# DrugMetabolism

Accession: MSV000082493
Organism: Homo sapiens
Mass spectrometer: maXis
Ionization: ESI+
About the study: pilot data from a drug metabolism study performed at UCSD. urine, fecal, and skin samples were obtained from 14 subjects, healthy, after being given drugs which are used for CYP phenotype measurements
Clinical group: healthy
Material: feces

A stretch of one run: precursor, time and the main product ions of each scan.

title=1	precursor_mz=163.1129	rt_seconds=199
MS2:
100.058:100
105.030:1000
127.088:86
128.046:86
137.056:107
139.982:148
145.052:96
145.106:93
149.064:206
151.064:182
163.115:127
$$$$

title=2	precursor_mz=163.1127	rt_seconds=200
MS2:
98.008:79
101.946:68
105.028:1000
118.019:88
127.093:103
128.046:171
137.053:94
149.061:238
150.060:76
$$$$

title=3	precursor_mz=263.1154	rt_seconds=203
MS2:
261.109:1000
263.115:280
$$$$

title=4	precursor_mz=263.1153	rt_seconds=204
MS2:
261.109:1000
263.116:346
$$$$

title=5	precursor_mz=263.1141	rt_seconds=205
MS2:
261.109:1000
263.116:248
$$$$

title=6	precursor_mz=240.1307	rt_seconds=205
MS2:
105.030:239
117.087:98
163.073:1000
164.076:119
$$$$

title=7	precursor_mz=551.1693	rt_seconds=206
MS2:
123.035:49
215.022:181
222.089:53
277.078:53
295.083:347
296.088:80
313.053:231
313.096:431
315.049:53
315.101:88
324.148:55
328.210:50
331.063:1000
332.062:169
333.058:466
334.060:72
354.076:50
424.113:47
515.196:635
516.200:203
549.338:49
551.175:243
$$$$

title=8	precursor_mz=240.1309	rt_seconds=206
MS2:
105.029:166
117.087:137
163.074:1000
164.076:100
$$$$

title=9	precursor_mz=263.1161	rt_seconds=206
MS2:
261.109:1000
263.113:269
$$$$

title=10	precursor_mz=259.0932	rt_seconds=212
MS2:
122.026:16
169.121:12
184.074:17
199.934:20
205.125:11
208.981:16
223.025:11
234.941:10
243.127:11
252.930:10
255.903:8
259.094:1000
$$$$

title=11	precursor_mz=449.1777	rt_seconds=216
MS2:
133.061:59
151.073:55
179.012:45
191.104:63
221.112:61
254.825:65
268.199:55
271.207:47
279.122:51
295.157:78
326.071:57
357.090:63
357.266:45
407.053:76
410.112:47
412.072:51
417.751:49
446.240:76
447.031:51
447.270:65
447.334:68
449.179:1000
$$$$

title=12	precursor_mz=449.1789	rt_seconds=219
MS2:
89.052:151
102.136:141
105.029:74
127.036:54
130.048:56
149.022:194
149.057:675
150.060:299
151.061:77
160.989:56
193.074:54
201.156:64
261.106:54
285.062:56
302.145:64
331.154:97
347.966:79
395.027:72
407.063:107
443.051:69
447.241:212
449.181:1000
$$$$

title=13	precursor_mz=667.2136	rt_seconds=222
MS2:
135.081:57
178.997:57
199.087:70
219.053:63
227.100:66
261.115:98
307.126:61
322.175:61
337.102:536
337.160:98
337.238:57
338.113:136
353.099:1000
353.175:72
354.104:155
364.947:63
365.136:61
366.142:77
452.096:57
609.290:74
622.022:101
665.368:92
$$$$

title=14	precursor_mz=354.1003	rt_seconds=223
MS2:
83.045:193
93.032:227
125.096:273
135.076:250
170.126:182
175.028:182
207.097:193
211.135:216
216.181:227
219.012:273
230.159:307
233.078:261
234.059:227
245.180:375
247.172:193
273.057:341
274.961:295
277.954:216
287.118:227
302.140:261
344.111:341
354.104:1000
$$$$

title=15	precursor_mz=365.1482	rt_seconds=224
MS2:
161.094:511
173.129:511
207.001:378
233.086:533
243.079:422
244.100:533
259.051:622
293.057:356
303.159:444
318.132:666
329.192:778
332.068:400
340.977:644
349.207:733
363.156:955
363.225:1000
363.254:400
$$$$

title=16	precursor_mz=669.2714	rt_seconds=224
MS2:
169.096:63
177.110:41
220.130:47
261.123:42
319.910:42
323.185:36
336.220:36
337.101:295
338.074:58
338.110:145
353.099:461
354.111:67
369.175:47
473.526:38
489.221:96
549.228:153
551.247:39
609.249:102
610.210:48
611.258:66
667.324:53
669.272:1000
$$$$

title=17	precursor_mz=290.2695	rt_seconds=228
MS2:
83.082:71
95.043:71
191.095:96
207.111:77
214.914:55
219.057:58
242.251:148
254.114:58
261.073:100
290.272:1000
$$$$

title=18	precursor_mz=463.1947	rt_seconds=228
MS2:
129.048:33
160.988:30
185.001:28
195.094:36
217.193:43
241.078:29
254.102:33
280.277:33
299.139:33
317.101:29
334.077:28
341.152:48
341.194:39
347.117:33
398.988:28
426.031:29
447.149:29
459.315:44
461.254:73
461.285:103
461.316:38
463.194:1000
$$$$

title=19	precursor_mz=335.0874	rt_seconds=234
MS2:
79.053:561
84.953:415
98.981:610
137.092:585
165.084:390
183.080:585
223.096:585
241.093:683
246.232:634
247.093:537
250.130:659
257.066:537
258.028:585
260.035:439
266.964:512
289.950:512
294.932:634
299.022:781
319.191:512
331.835:561
332.124:415
333.189:1000
$$$$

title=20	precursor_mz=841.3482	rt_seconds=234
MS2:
135.972:97
407.981:88
419.152:79
485.525:97
518.041:88
543.021:79
565.090:85
586.521:115
599.365:94
613.972:85
689.277:97
690.004:103
693.379:82
721.293:85
724.929:91
737.469:88
767.668:88
781.286:115
781.330:182
782.347:155
837.529:103
841.351:1000
$$$$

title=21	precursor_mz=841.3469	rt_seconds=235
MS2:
83.016:55
297.047:62
383.104:74
399.212:85
457.960:55
550.039:57
580.709:62
587.467:76
639.301:83
654.838:59
661.272:138
662.292:96
721.307:83
723.325:66
738.855:74
780.333:70
781.110:74
781.320:238
782.328:119
823.694:104
832.910:57
841.342:1000
$$$$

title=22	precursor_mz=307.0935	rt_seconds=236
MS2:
83.079:44
102.016:75
139.051:52
147.021:41
164.068:57
174.138:59
177.091:41
183.104:44
221.122:57
227.153:52
233.111:57
236.088:52
245.066:106
249.153:47
258.955:70
263.076:158
264.089:72
275.163:72
284.176:75
287.914:67
305.164:140
307.094:1000
$$$$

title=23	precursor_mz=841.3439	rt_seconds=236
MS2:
257.094:38
260.971:53
269.059:50
312.120:50
399.213:53
425.102:74
453.783:39
471.037:53
485.194:38
543.233:39
601.265:88
641.686:44
666.236:42
721.055:46
722.286:39
722.341:91
723.327:61
781.327:185
782.336:104
793.567:39
835.487:46
841.342:1000
$$$$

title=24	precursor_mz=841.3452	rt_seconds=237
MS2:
167.081:29
376.900:22
424.097:27
424.221:23
425.351:27
433.842:32
623.024:23
661.283:30
682.887:29
700.526:29
721.295:26
727.097:22
729.124:28
749.235:27
772.631:23
781.257:33
781.330:155
782.324:113
791.777:28
839.030:32
839.338:33
841.349:1000
$$$$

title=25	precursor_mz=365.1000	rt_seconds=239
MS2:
139.011:57
151.110:93
197.108:57
203.156:79
242.152:55
243.102:63
244.920:93
257.073:82
307.092:44
333.154:52
336.107:44
341.656:63
345.246:46
352.151:82
360.772:65
365.103:1000
$$$$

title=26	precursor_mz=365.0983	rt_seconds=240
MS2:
105.026:56
151.109:44
163.001:44
177.087:54
180.986:98
211.094:48
237.048:54
239.131:52
241.142:43
243.103:63
255.062:76
263.094:56
293.124:46
319.127:43
334.126:67
334.236:46
343.144:48
344.928:52
358.185:61
363.175:57
363.213:46
365.103:1000
$$$$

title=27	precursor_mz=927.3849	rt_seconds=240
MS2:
123.078:73
200.028:79
207.137:88
269.184:70
343.191:82
358.189:76
425.228:94
444.357:101
507.262:79
532.159:85
546.049:73
547.726:113
595.411:76
627.300:104
743.601:110
746.248:98
841.008:70
867.371:201
867.684:76
868.326:91
909.136:85
927.383:1000
$$$$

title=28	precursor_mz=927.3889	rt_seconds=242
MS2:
295.131:38
351.134:46
364.203:47
365.210:101
375.138:38
477.209:39
500.293:39
519.042:52
598.389:39
627.000:38
673.334:50
682.317:52
688.281:38
714.158:39
807.352:47
809.348:79
816.483:46
831.180:49
843.127:38
867.363:170
868.376:63
927.384:1000
$$$$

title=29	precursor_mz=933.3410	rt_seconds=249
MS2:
469.048:76
619.225:1000
620.229:313
621.229:112
622.225:34
637.233:85
$$$$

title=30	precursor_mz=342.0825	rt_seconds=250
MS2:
105.030:830
106.033:43
149.058:1000
150.062:138
196.953:49
200.981:60
210.989:31
212.982:43
213.988:40
238.999:181
265.017:125
267.018:31
281.034:88
283.026:869
284.030:98
285.028:75
317.020:34
340.114:107
342.083:198
$$$$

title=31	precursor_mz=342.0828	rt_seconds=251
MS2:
77.033:41
105.030:1000
106.033:57
149.057:735
150.058:63
163.073:96
182.975:45
194.972:83
196.950:44
200.983:54
212.984:62
220.987:62
238.996:147
240.004:53
265.016:222
281.030:38
283.026:800
284.029:140
285.028:74
340.115:56
340.251:39
342.084:257
$$$$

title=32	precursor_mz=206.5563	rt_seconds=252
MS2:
83.042:77
100.986:110
105.030:1000
106.035:71
160.854:49
160.992:86
178.999:92
195.051:341
197.012:153
204.054:175
$$$$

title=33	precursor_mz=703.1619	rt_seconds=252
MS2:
334.094:49
389.047:233
389.187:35
390.051:57
391.049:31
407.058:1000
408.058:233
409.056:313
410.058:45
703.166:88
$$$$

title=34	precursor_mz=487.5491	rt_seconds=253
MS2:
105.037:76
109.097:67
149.075:67
173.074:166
215.034:101
223.028:79
296.294:76
299.239:81
301.275:67
323.055:70
334.097:1000
337.102:81
371.090:65
384.074:118
385.126:81
394.024:84
407.056:126
447.209:129
448.539:90
449.168:67
475.122:62
485.287:73
$$$$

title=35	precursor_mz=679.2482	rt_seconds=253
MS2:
127.103:63
334.086:81
337.105:767
347.146:71
351.158:65
363.205:71
364.037:77
365.136:1000
366.072:55
366.137:281
366.240:61
367.871:57
388.166:59
405.269:59
540.288:67
568.576:71
576.070:69
577.227:57
604.139:51
618.670:53
649.341:57
677.444:89
$$$$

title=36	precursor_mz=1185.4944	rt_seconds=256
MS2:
159.117:52
172.107:49
237.120:40
269.162:44
326.135:36
436.250:40
521.293:35
532.316:36
572.814:36
667.364:50
756.144:41
769.377:35
825.311:36
860.264:50
885.382:40
927.878:44
963.395:44
976.869:46
1005.441:71
1125.481:90
1179.950:47
1185.492:1000
$$$$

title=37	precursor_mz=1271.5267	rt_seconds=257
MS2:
104.104:47
467.235:64
549.202:47
593.703:53
626.894:49
692.206:55
770.350:51
838.748:68
870.406:49
884.365:47
945.248:55
946.192:83
954.883:76
1086.267:51
1091.479:55
1151.507:81
1199.212:81
1211.505:70
1212.406:55
1213.514:68
1267.114:74
1271.525:1000
$$$$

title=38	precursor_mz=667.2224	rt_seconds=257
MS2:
89.052:68
133.083:97
144.075:68
166.098:85
227.139:78
233.076:64
324.284:64
333.090:66
337.106:1000
337.231:90
338.096:132
339.171:85
345.031:76
454.890:68
455.718:76
483.005:64
525.134:61
548.000:68
563.807:85
570.102:66
604.328:64
622.033:92
$$$$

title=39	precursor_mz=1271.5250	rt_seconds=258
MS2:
229.130:48
353.156:109
431.043:61
552.009:73
618.207:73
706.301:83
740.209:71
814.474:71
835.075:51
899.896:58
924.924:51
1031.433:53
1088.975:51
1091.242:51
1125.402:93
1180.170:53
1190.017:61
1211.473:73
1212.507:51
1223.314:51
1252.889:76
1271.536:1000
$$$$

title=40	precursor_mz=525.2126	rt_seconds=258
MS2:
139.016:68
157.081:57
183.042:50
197.136:55
200.119:75
211.139:50
213.111:66
271.217:55
273.111:50
297.216:66
369.323:50
405.154:70
416.016:57
420.207:64
442.190:75
469.487:64
477.121:84
506.246:84
507.397:66
514.279:50
523.374:68
525.211:1000
$$$$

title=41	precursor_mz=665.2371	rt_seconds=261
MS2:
188.112:61
251.127:44
301.073:42
325.101:44
335.222:41
337.106:795
338.104:176
339.106:44
350.165:42
350.212:44
351.078:98
351.121:1000
352.126:271
352.157:98
357.855:74
438.404:42
453.234:44
517.271:42
565.128:52
569.290:44
620.010:44
663.438:78
$$$$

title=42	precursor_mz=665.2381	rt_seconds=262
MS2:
221.139:62
251.128:55
278.176:94
337.103:1000
338.108:226
349.137:68
351.118:1000
352.125:181
353.142:60
365.093:60
378.120:55
395.160:55
399.226:62
446.032:53
501.355:62
514.206:60
564.566:60
593.598:72
613.078:66
662.316:57
663.307:106
663.419:100
$$$$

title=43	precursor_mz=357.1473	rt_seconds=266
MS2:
195.132:63
236.141:63
243.141:55
279.942:80
316.300:55
332.190:63
333.317:89
337.714:63
355.287:124
355.324:55
357.152:1000
$$$$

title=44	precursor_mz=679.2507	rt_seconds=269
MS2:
337.105:1000
338.108:224
339.111:34
365.137:462
366.141:126
676.904:36
$$$$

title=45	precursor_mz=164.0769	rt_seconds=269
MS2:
105.031:1000
106.034:236
164.076:335
$$$$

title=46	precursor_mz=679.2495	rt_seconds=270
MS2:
321.143:32
337.105:1000
338.107:272
339.107:35
365.136:696
366.138:159
367.155:31
676.403:34
676.883:56
$$$$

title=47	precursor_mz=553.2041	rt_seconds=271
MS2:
101.014:30
149.059:74
180.040:29
217.191:28
227.134:27
243.102:27
291.240:32
292.156:29
323.852:28
337.112:31
344.182:30
377.171:27
471.743:27
501.275:30
550.335:38
551.001:70
551.316:287
551.407:27
551.562:53
551.615:31
551.652:86
553.206:1000
$$$$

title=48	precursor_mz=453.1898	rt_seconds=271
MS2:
123.032:93
138.985:90
191.171:93
227.178:100
249.131:107
297.793:65
315.194:83
318.192:97
318.988:62
335.164:76
335.223:114
337.125:65
337.202:155
337.248:72
338.188:65
372.909:65
375.136:59
400.350:86
432.357:65
450.263:76
451.204:72
453.193:1000
$$$$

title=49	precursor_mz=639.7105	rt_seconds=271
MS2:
85.096:58
124.080:113
144.075:75
146.107:89
155.088:73
166.091:93
204.073:69
243.163:81
283.017:69
284.052:67
355.236:83
407.198:81
407.725:62
410.090:65
595.669:71
601.004:79
610.695:65
625.054:73
636.438:177
637.427:71
638.076:145
639.711:1000
$$$$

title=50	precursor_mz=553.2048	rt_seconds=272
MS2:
89.055:19
133.082:27
166.089:40
177.105:20
193.091:20
210.118:25
221.132:23
226.125:24
307.166:19
333.096:54
352.089:20
388.309:46
396.710:19
442.036:25
451.222:24
550.317:29
550.621:43
550.907:21
551.322:379
551.570:71
551.658:204
553.204:1000
$$$$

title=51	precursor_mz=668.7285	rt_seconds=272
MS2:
89.057:43
133.082:65
144.081:28
155.094:24
175.098:23
177.111:29
188.101:49
210.119:37
221.139:43
232.134:39
247.203:34
310.871:33
333.212:31
407.203:44
639.703:37
653.291:24
665.415:26
666.420:24
666.723:69
666.933:28
667.050:100
668.727:1000
$$$$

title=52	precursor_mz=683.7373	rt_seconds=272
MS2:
87.040:57
89.057:101
133.083:55
144.076:38
221.139:53
254.142:50
337.107:134
337.202:41
338.110:143
339.112:38
365.138:243
366.140:202
367.150:72
569.312:36
676.079:35
680.345:51
680.461:125
681.398:75
681.457:38
681.748:68
682.086:134
683.734:1000
$$$$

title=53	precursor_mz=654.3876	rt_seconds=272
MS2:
85.099:27
89.056:32
133.083:79
144.075:37
188.102:34
199.087:28
232.137:29
235.790:24
267.177:31
270.144:25
289.185:35
291.233:24
311.209:27
337.109:119
338.111:53
365.131:25
407.201:44
652.028:36
652.318:40
652.389:168
652.726:86
654.383:1000
$$$$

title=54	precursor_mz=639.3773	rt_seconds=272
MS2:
89.054:47
133.082:97
144.075:30
155.098:45
166.087:27
177.108:32
188.107:28
210.117:38
221.123:28
232.131:33
254.144:26
320.187:26
333.719:46
343.219:48
365.140:46
407.200:27
451.225:37
617.712:29
636.441:84
637.363:110
637.705:81
639.374:1000
$$$$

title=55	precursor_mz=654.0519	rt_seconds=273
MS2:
89.054:24
127.144:33
133.082:66
144.077:32
146.091:20
166.088:23
177.111:36
188.104:51
210.113:35
221.136:27
232.131:40
240.134:22
276.153:25
291.227:31
333.212:32
632.041:25
632.384:21
644.697:27
651.324:33
652.042:91
652.385:119
654.048:1000
$$$$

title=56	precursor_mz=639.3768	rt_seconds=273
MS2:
89.057:24
133.084:65
144.075:29
147.077:23
166.086:59
168.103:22
177.110:61
188.108:30
210.116:52
254.148:22
298.169:21
333.216:35
361.881:20
365.130:32
366.143:40
407.195:24
451.227:40
462.275:19
636.440:62
637.370:173
637.712:146
639.375:1000
$$$$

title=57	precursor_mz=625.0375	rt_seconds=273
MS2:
540.005:42
622.029:1000
623.031:210
625.033:211
$$$$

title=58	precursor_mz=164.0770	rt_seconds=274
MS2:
105.030:1000
106.033:107
164.077:450
$$$$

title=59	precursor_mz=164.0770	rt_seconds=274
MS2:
105.029:1000
106.034:82
164.076:331
$$$$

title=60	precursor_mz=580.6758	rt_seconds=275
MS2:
85.094:25
89.055:75
124.081:18
133.083:70
146.091:15
165.088:16
166.086:33
177.110:28
188.102:35
199.124:23
210.113:28
221.137:39
247.203:22
257.817:14
291.230:22
451.230:26
569.312:17
578.361:41
578.669:172
578.862:24
579.003:128
580.673:1000
$$$$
